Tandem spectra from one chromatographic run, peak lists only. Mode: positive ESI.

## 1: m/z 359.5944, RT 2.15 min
315.0996:100 312.0837:59 272.0676:86 227.0569:26 211.0891:22 202.0404:24 188.0445:26 183.1034:40 156.0361:31 129.0658:26 110.0408:24 106.0184:47 86.0685:36 84.0522:39

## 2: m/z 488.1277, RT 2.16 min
488.1273:100 406.1321:14 342.0964:24 341.0948:70 263.0709:18 245.0649:72 244.0661:75 217.0756:48 216.0657:19 215.0818:32 147.0345:30 120.0447:66 110.0370:19 86.0670:17

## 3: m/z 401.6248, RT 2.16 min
396.1611:11 299.1310:27 281.1248:9 261.0551:9 245.0676:11 244.0657:100 233.0666:8 227.0429:17 181.0849:10 147.0346:32 136.0360:23 130.0118:16 129.0639:25 84.0520:44

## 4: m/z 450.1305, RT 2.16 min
450.1307:12 432.1255:33 414.1184:21 396.1128:65 379.1120:11 378.1065:63 367.1143:22 366.1097:100 253.0517:23 230.0786:46 215.0830:20 212.0707:12 86.0671:17 84.0154:15

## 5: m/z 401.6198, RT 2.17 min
396.1555:10 299.1278:24 281.1219:6 261.0523:10 245.0658:10 244.0626:100 227.0398:13 183.0978:5 181.0818:6 147.0331:26 136.0347:14 130.0098:8 129.0627:13 84.0508:30

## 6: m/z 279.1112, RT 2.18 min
256.0945:7 230.0878:24 212.0788:7 210.1002:3 208.1009:5 197.1079:3 183.0969:4 129.0628:61 120.0438:5 117.0360:6 116.0340:100 86.0659:22 84.0506:33 84.0145:5

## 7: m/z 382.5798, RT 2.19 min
363.0763:33 315.0624:18 266.0495:20 259.0009:25 244.0963:100 217.0684:24 196.0035:32 195.0197:34 167.0313:44 155.0444:20 147.0675:19 110.0347:47 84.0498:22 84.0135:33

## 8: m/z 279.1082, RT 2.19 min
270.1017:4 256.0934:8 230.0837:23 212.0782:4 210.0970:4 208.0978:9 185.1110:4 130.0652:5 129.0612:66 120.0429:5 117.0364:7 116.0326:100 86.0654:22 84.0495:33

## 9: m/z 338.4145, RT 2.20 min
312.0584:13 274.0724:13 245.0942:12 244.0934:100 240.0552:21 226.0607:25 217.0682:17 147.0656:23 129.0596:21 120.0404:12 110.0332:71 104.0163:12 86.0639:12 84.0485:30

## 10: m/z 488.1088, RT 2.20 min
488.1089:89 486.1519:21 406.1167:22 342.0842:16 341.0835:83 246.0588:16 245.0559:100 244.0568:94 217.0684:63 216.0579:20 215.0748:17 147.0290:25 120.0402:70 110.0331:12

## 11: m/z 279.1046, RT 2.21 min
256.0924:10 231.0846:9 230.0829:21 185.1127:12 181.0791:12 136.0321:21 129.0600:79 120.0392:15 116.0306:100 110.0325:23 101.0340:12 86.0637:48 84.0487:60 84.0137:16

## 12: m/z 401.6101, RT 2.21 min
299.1179:15 244.0571:80 181.0404:10 147.0282:30 146.9960:12 136.0308:100 130.0071:19 129.0593:48 119.0087:18 110.0340:11 91.0217:18 86.0641:41 84.0490:41 84.0119:14

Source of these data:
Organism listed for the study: Homo sapiens
MS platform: maXis
Setting: aerobic
Strain: Staphylococcus epidermidis BCM0060
Material: culture supernatant
Method: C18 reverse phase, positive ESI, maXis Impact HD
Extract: SPE, 100% methanol elution
Medium: tryptic soy broth
Data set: HMP cultures full set
Tags: bacteria, cultures, gut
